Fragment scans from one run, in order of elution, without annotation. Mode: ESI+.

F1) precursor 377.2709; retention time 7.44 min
strong (>30%): 377.267
medium (5-30%): 195.124 375.248 171.111 374.247 279.150 374.364 265.200 129.069 272.099 299.155 371.148 151.042 287.246 121.102 178.154 119.089 311.257

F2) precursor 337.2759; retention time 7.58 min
strong (>30%): 337.272
medium (5-30%): 335.249
weak (<5%): 193.163 203.928 335.299 305.765 66.937 121.100 282.157 243.100 258.280 295.222 288.940 66.010 101.079 181.114 335.120 96.921

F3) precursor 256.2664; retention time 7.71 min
strong (>30%): 256.264
medium (5-30%): 107.050 205.800 102.092
weak (<5%): 135.977 130.120 95.084 170.012 222.772 237.222 116.102 197.027 238.213 196.876 195.177 133.099 139.949 156.093

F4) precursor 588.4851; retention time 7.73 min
strong (>30%): 459.324 460.333
medium (5-30%): 461.338 130.161 515.398 347.207 177.128 337.265 501.277 586.314 515.366
weak (<5%): 369.164 425.333 555.324 459.447 291.137 135.083 187.112

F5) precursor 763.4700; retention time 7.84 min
strong (>30%): 650.376 651.383 424.898 636.373
medium (5-30%): 553.332 403.166 303.127 374.302 656.762 123.079 536.142 698.303 303.238 440.271 558.866 326.262 388.265 581.352

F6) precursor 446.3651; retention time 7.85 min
strong (>30%): 446.361
medium (5-30%): 444.369 159.081 133.106 167.097 381.300 344.225 443.311 269.176 193.080 203.866 107.089 131.090 319.290 158.096 337.271 371.846 165.104

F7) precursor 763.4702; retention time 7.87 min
strong (>30%): 763.462 650.379
medium (5-30%): 651.381 652.404 473.285 553.325 226.957 381.178 623.834
weak (<5%): 278.170 268.096 637.372 388.274 494.569 367.259 606.396 583.297 220.944

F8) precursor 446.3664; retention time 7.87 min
strong (>30%): 446.361
medium (5-30%): 261.252 429.378 335.727 187.115 176.033 200.932 319.048 347.349 408.251 416.217 214.163 177.170 243.939 394.371 150.847 153.077 325.102

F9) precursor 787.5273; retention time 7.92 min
strong (>30%): 787.519
medium (5-30%): 191.017 653.382 226.951 659.380 207.149 744.018
weak (<5%): 594.363 325.262 521.323 309.055 440.328 653.331 768.553 188.047 670.144 299.193 493.234

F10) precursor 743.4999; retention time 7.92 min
strong (>30%): 741.482 740.515 325.269 226.952 246.110 247.119 228.097 409.145 451.038 739.308 235.084 266.066 555.322 328.151 606.266 256.196 345.207 413.262

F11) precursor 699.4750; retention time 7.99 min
strong (>30%): 699.466
weak (<5%): 226.952 697.391 419.232 416.233 637.389 290.105 658.128 284.106 556.496 380.911 697.381 304.173 309.311 421.152 220.935 341.192 643.031

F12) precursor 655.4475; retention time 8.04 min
strong (>30%): 655.439
medium (5-30%): 304.260
weak (<5%): 653.360 372.241 305.262 653.431 376.205 371.162 290.109 582.720 235.149 375.207 404.926 338.251 487.265 158.964 195.141 278.104

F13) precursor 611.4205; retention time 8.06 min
strong (>30%): 611.414
medium (5-30%): 333.233 609.363
weak (<5%): 331.178 328.145 596.692 357.259 487.352 550.271 584.869 291.165 152.072 179.101 523.098 609.276 109.100 121.105 218.157

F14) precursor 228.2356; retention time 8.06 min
strong (>30%): 228.232
medium (5-30%): 200.129 135.942 226.223 173.822 95.082 181.151 105.003 146.954 191.171 202.997 132.003

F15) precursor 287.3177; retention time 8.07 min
strong (>30%): 287.316 285.285 254.051 133.108
medium (5-30%): 156.133 158.074 271.932 285.229 228.239 157.095 173.148 249.246 249.180 107.007 268.298

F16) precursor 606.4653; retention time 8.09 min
strong (>30%): 325.272 307.265 308.264 606.457 257.083 304.263 326.266 603.203 475.306
medium (5-30%): 590.434 135.062 329.176 515.009 324.383 435.208 329.231 420.251 200.904

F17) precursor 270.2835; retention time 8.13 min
strong (>30%): 228.231 209.116 109.096 175.149 131.079 175.892 63.034 247.110 102.094 127.924 221.118 229.240 174.843 245.146 116.104 161.131 190.951 268.265

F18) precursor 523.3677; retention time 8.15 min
strong (>30%): 304.256 521.339 187.147 359.205 518.387 349.179 388.291 260.849 442.402 403.728 289.117 394.275 455.313 273.848 344.187 394.113 412.974 246.201

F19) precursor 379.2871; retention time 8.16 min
strong (>30%): 379.282
medium (5-30%): 304.252 377.316 139.114 223.132 376.268 113.126 238.791 265.054 333.174 249.047 377.246 215.183 321.084 195.135 331.208 340.281 343.221

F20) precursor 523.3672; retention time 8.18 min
strong (>30%): 507.488 243.143 305.139 462.261 483.369 413.179 521.352 500.959 367.433 365.303 473.314 135.050 163.919 322.869 429.731 520.464 143.083 196.095

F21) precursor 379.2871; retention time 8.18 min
strong (>30%): 304.264 377.323 216.147 244.305 279.113 223.137 157.099 173.163 188.213 227.256 339.260 312.891 98.888 317.697 237.185 333.276 363.309 377.256

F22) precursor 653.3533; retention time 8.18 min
strong (>30%): 651.453 204.035 243.938 338.261 509.350 575.342 307.116 197.127 297.188 118.042 129.067 245.127 354.232 369.217 374.297 226.950 376.300 397.700

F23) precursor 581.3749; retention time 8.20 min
strong (>30%): 304.259 469.241 223.087 106.850 159.087 505.719 409.222 47.047
medium (5-30%): 191.149 267.119 175.120 335.092 383.249 523.552 158.119 245.028 188.142 327.247

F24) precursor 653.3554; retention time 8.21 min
strong (>30%): 381.233 68.036 126.035 604.328 452.942 376.774 227.148 307.256 313.163 453.302 109.104 226.099 343.154 160.964 169.094 173.124 227.959 310.913

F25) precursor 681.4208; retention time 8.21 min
strong (>30%): 681.412
medium (5-30%): 621.396 527.308 380.286 467.298 264.921 604.386 679.418 622.390 353.240 325.211 403.229 679.347 196.134 603.369 343.239 379.284 209.134

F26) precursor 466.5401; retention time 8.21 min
strong (>30%): 466.538 325.210 171.135
medium (5-30%): 147.057 262.939 325.769 158.061 162.899 436.329 244.063 341.225 443.751 135.055 384.727 451.288 460.069 407.468 427.897

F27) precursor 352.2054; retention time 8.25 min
strong (>30%): 352.201
medium (5-30%): 350.213 221.203 253.188 261.318 109.096 314.153 129.072 233.092 198.138 235.239 165.075 210.127 149.096 154.122 157.104 183.127 239.227

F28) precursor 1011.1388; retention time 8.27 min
strong (>30%): 681.409 682.413 681.914
medium (5-30%): 683.413 682.914
weak (<5%): 659.420 1011.127 684.419 681.595 678.918

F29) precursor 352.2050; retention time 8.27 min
strong (>30%): 352.200
medium (5-30%): 202.030 108.994 238.255 125.132 135.118 185.132 169.107 170.868 319.299 109.102 221.123 147.118 292.248 331.298 291.156 331.244 163.150

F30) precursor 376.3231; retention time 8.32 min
strong (>30%): 376.320
medium (5-30%): 374.250 172.920 358.324 218.154 120.145 316.210 145.103 338.053 268.891 359.221 152.152 125.046 193.100 93.065 184.135 257.175 321.205

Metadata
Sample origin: Cyanobacteria
Instrument: maXis
Study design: A collection of cyanobacterial samples (plate 31) analysed by LC-MS/MS on a maXis instrument for GNPS molecular networking. Runs are fractions or extracts of different cyanobacterial strains, with no designed comparison between conditions.
Method: maXis instrument
Data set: Cyanobacterial collection Plate31
MassIVE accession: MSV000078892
